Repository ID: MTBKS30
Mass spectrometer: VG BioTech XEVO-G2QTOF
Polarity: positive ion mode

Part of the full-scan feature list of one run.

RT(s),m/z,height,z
409,455.274,3.0e2,-
409,267.173,6.4e2,-
410,283.175,3.5e2,-
410,267.177,6.2e2,-
410,158.003,4.3e2,-
410,110.020,4.4e2,-
410,139.988,3.3e2,-
410,186.955,3.3e2,-
411,453.265,7.4e2,-
411,454.269,3.7e2,-
411,437.270,6.4e2,-
411,90.506,4.0e2,-
411,425.300,4.2e2,-
411,433.233,3.1e2,-
412,455.287,3.2e2,-
412,505.294,4.6e2,-
412,471.275,6.2e2,-
412,533.332,8.1e2,-
412,434.239,8.0e2,-
412,425.307,7.2e2,-
412,266.167,5.5e2,-
413,282.608,6.6e2,-
413,171.090,5.1e2,-
413,292.611,3.2e2,-
413,691.378,4.1e2,-
413,1002.970,3.3e2,-
413,1001.493,6.1e2,-
413,955.500,5.8e2,-
413,938.500,5.2e2,-
413,274.615,3.8e2,-
413,938.541,4.4e2,-
413,939.525,3.7e2,-
413,991.560,3.0e2,-
413,509.247,5.0e2,-
413,285.173,4.0e2,-
413,506.745,3.7e2,-
413,305.619,3.1e2,-
413,497.226,6.5e2,-
413,1001.519,4.9e2,-
413,151.074,4.8e2,-
413,1019.596,4.6e2,-
413,281.153,5.6e2,-
413,1003.505,4.4e2,1
413,416.226,3.6e2,-
414,937.528,7.7e2,-
414,759.844,4.8e2,-
414,453.253,3.9e2,-
414,516.243,3.6e2,-
414,957.532,3.4e2,-
414,956.515,8.5e2,-
414,497.717,4.9e2,-
414,514.737,3.7e2,-
414,303.184,4.1e2,-
414,571.334,3.4e2,-
414,514.728,3.1e2,-
414,304.621,6.0e2,-
414,1018.572,5.8e2,-
414,274.618,5.7e2,-
414,1003.483,5.0e2,1
414,749.875,4.9e2,-
414,991.579,3.5e2,-
414,305.118,6.1e2,2
414,1476.815,5.1e2,-
414,506.729,4.3e2,-
414,992.982,3.8e2,-
414,1002.464,3.6e2,-
414,518.310,3.5e2,-
414,247.149,6.2e2,1
414,956.543,5.5e2,-
414,760.352,5.0e2,-
414,1018.607,4.9e2,-
414,517.226,4.2e2,-
414,266.628,4.2e2,-
414,749.358,3.0e2,-
414,107.085,4.8e2,-
414,514.231,4.6e2,-
414,416.227,3.3e2,-
414,158.965,3.1e2,-
414,1018.589,7.8e2,-
414,285.104,6.0e2,-
414,497.728,3.5e2,-
414,634.315,3.1e2,-
414,497.218,5.9e2,1
414,757.356,5.8e2,2
414,527.234,4.2e2,-
414,992.506,3.1e2,2
415,530.314,5.5e2,1
415,304.617,4.6e2,-
415,749.373,4.0e2,-
415,1019.604,3.3e2,-
415,990.575,3.1e2,1
415,956.509,5.8e2,1
415,506.746,4.1e2,-
415,760.856,3.8e2,-
415,397.211,3.0e2,-
415,1019.584,5.7e2,-
415,938.534,5.6e2,-
415,514.224,5.4e2,-
415,990.556,5.2e2,1
415,1003.491,4.2e2,2
